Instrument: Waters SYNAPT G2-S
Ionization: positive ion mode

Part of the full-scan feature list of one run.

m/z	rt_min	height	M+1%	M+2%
266.136	2.19	1.9e3	-	-
479.069	2.19	1.8e3	-	-
557.066	2.19	1.8e3	38	-
167.056	2.19	1.5e3	-	-
409.181	2.19	1.5e3	-	-
208.096	2.19	1.4e3	-	-
248.063	2.19	1.3e3	-	-
252.120	2.19	1.2e3	-	-
248.089	2.19	1.2e3	-	-
254.078	2.19	1.1e3	-	-
397.069	2.19	1.1e3	-	-
242.113	2.19	1.0e3	-	-
216.102	2.19	9.6e2	-	-
464.096	2.19	9.5e2	-	-
404.108	2.19	9.5e2	-	-
203.034	2.19	8.7e2	-	-
206.079	2.19	8.7e2	-	-
269.111	2.19	8.6e2	-	-
229.118	2.19	8.3e2	-	-
323.121	2.19	7.3e2	-	-
218.138	2.19	7.2e2	-	-
293.135	2.19	7.1e2	-	-
249.109	2.19	6.7e2	-	-
283.111	2.19	6.7e2	-	-
260.077	2.19	6.6e2	-	-
272.092	2.19	6.5e2	-	-
158.059	2.19	6.5e2	-	-
482.358	2.19	6.4e2	-	-
119.068	2.19	6.3e2	-	-
256.061	2.19	6.2e2	-	-
310.162	2.19	6.1e2	-	-
267.135	2.19	5.9e2	-	-
181.071	2.19	5.8e2	-	-
439.099	2.19	5.7e2	-	-
326.197	2.19	5.7e2	-	-
388.135	2.19	5.5e2	-	-
265.114	2.19	5.5e2	-	-
463.252	2.19	5.2e2	-	-
234.095	2.19	5.2e2	-	-
124.050	2.20	2.9e3	-	-
291.083	2.20	1.6e3	-	-
425.154	2.20	1.3e3	-	-
182.080	2.20	1.2e3	-	-
194.080	2.20	1.1e3	-	-
309.109	2.20	1.1e3	-	-
191.081	2.20	8.9e2	-	-
218.117	2.20	8.6e2	-	-
145.048	2.20	8.6e2	-	-
188.091	2.20	8.4e2	-	-
411.196	2.20	8.3e2	-	-
261.096	2.20	7.7e2	-	-
203.108	2.20	7.1e2	-	-
194.117	2.20	6.8e2	-	-
292.152	2.20	6.5e2	-	-
489.100	2.20	6.1e2	-	-
365.101	2.20	6.0e2	-	-
226.068	2.20	5.6e2	-	-
240.122	2.20	5.4e2	-	-
162.054	2.22	2.6e3	-	-
264.120	2.22	1.6e3	-	-
165.102	2.22	1.6e3	-	-
242.138	2.22	1.3e3	-	-
212.091	2.22	1.3e3	-	-
185.128	2.22	1.2e3	-	-
136.075	2.22	1.1e3	-	-
174.091	2.22	1.1e3	-	-
246.133	2.22	9.3e2	-	-
349.023	2.22	7.9e2	-	-
285.047	2.22	7.7e2	-	-
226.179	2.22	6.8e2	-	-
236.089	2.22	6.7e2	-	-
359.125	2.22	6.1e2	-	-
128.081	2.22	6.1e2	-	-
178.122	2.22	5.7e2	-	-
147.117	2.22	5.4e2	-	-
142.097	2.22	5.3e2	-	-
185.070	2.24	2.3e3	-	-
215.102	2.24	1.3e3	-	-
163.042	2.24	9.8e2	-	-
463.095	2.24	9.4e2	-	-
135.029	2.24	7.6e2	-	-
289.064	2.24	6.5e2	-	-
313.069	2.24	6.4e2	-	-
197.093	2.24	6.3e2	-	-
231.112	2.24	5.9e2	-	-
125.096	2.24	5.8e2	-	-
368.156	2.24	5.8e2	-	-
264.098	2.24	5.8e2	-	-
283.165	2.24	5.7e2	-	-
119.084	2.24	5.3e2	-	-
381.092	2.24	5.3e2	-	-
190.122	2.25	2.9e3	22	-
152.056	2.25	2.2e3	-	-
202.106	2.25	1.4e3	-	-
209.102	2.25	1.4e3	-	-
350.122	2.25	1.2e3	-	-
298.200	2.25	1.1e3	-	-
107.049	2.25	1.0e3	-	-
224.127	2.25	9.7e2	-	-
184.096	2.25	8.6e2	-	-
289.123	2.25	8.2e2	-	-
310.174	2.25	8.0e2	-	-
246.022	2.25	7.6e2	-	-
209.091	2.25	7.6e2	-	-
250.144	2.25	7.1e2	-	-
312.128	2.25	6.5e2	-	-
230.078	2.25	6.4e2	-	-
138.048	2.25	6.4e2	-	-
376.054	2.25	5.9e2	-	-
295.151	2.25	5.8e2	-	-
128.027	2.25	5.8e2	-	-
190.086	2.25	5.3e2	-	-
179.081	2.27	2.3e3	-	-
227.102	2.27	2.2e3	-	-
190.061	2.27	2.1e3	-	-
459.086	2.27	1.2e3	-	-
272.094	2.27	9.9e2	-	-
187.180	2.27	8.9e2	-	-
688.197	2.27	8.8e2	-	-
326.036	2.27	8.1e2	-	-
175.148	2.27	7.6e2	-	-
227.083	2.27	7.2e2	-	-
105.069	2.27	6.7e2	-	-
253.118	2.27	6.1e2	-	-
268.106	2.27	5.6e2	-	-
310.145	2.27	5.5e2	-	-
164.091	2.27	5.3e2	-	-
244.103	2.29	1.5e3	-	-
281.050	2.29	8.7e2	-	-
206.117	2.29	8.3e2	-	-
147.055	2.29	8.2e2	-	-
197.092	2.29	7.8e2	-	-
255.064	2.29	6.6e2	-	-
112.075	2.29	6.3e2	-	-
261.086	2.29	5.8e2	-	-
250.163	2.29	5.7e2	-	-
208.062	2.29	5.5e2	-	-
285.974	2.29	5.5e2	-	-
203.110	2.29	5.2e2	-	-
232.153	2.31	1.9e3	-	-
121.039	2.31	9.8e2	-	-
187.108	2.31	7.8e2	-	-
226.106	2.31	7.7e2	-	-
229.097	2.31	7.0e2	-	-
248.112	2.31	6.1e2	-	-
251.112	2.31	5.9e2	-	-
241.272	2.31	5.2e2	-	-
208.070	2.32	2.0e3	-	-
122.024	2.32	1.8e3	-	-
314.091	2.32	1.6e3	-	-
110.034	2.32	1.4e3	-	-
133.064	2.32	1.3e3	-	-
319.126	2.32	1.1e3	-	-
174.055	2.32	9.4e2	-	-
248.019	2.32	8.8e2	-	-
613.180	2.32	8.6e2	-	-
151.086	2.32	8.4e2	-	-
100.075	2.32	7.9e2	-	-
223.143	2.32	6.9e2	-	-
287.145	2.32	6.7e2	-	-
281.146	2.32	6.6e2	-	-
136.039	2.32	6.1e2	-	-
459.093	2.32	6.0e2	-	-
163.074	2.32	5.6e2	-	-
190.143	2.32	5.3e2	-	-
285.110	2.32	5.3e2	-	-
308.103	2.34	1.6e3	-	-
419.131	2.34	1.6e3	-	-
298.113	2.34	1.4e3	-	-
259.104	2.34	1.3e3	-	-
762.213	2.34	1.2e3	-	-
267.101	2.34	8.6e2	-	-
487.060	2.34	8.5e2	-	-
239.104	2.34	8.3e2	-	-
335.099	2.34	7.1e2	-	-
210.074	2.34	5.6e2	-	-
158.094	2.34	5.6e2	-	-
301.138	2.36	1.9e3	-	-
123.043	2.36	1.7e3	-	-
197.006	2.36	1.1e3	-	-
339.074	2.36	8.5e2	-	-
368.168	2.36	6.8e2	-	-
245.094	2.36	6.7e2	-	-
244.154	2.36	6.6e2	-	-
415.035	2.36	5.8e2	-	-
156.087	2.36	5.5e2	-	-
429.088	2.36	5.3e2	-	-
218.138	2.37	2.0e3	-	-
181.032	2.37	1.8e3	-	-
283.127	2.37	1.7e3	-	-
437.161	2.37	1.5e3	-	-
200.091	2.37	1.3e3	-	-
141.066	2.37	9.0e2	-	-
209.094	2.37	8.4e2	-	-
128.070	2.37	8.3e2	-	-
355.069	2.39	1.0e3	-	-
384.114	2.39	9.2e2	-	-
228.062	2.39	9.1e2	-	-
130.086	2.39	8.7e2	-	-
138.091	2.39	8.0e2	-	-
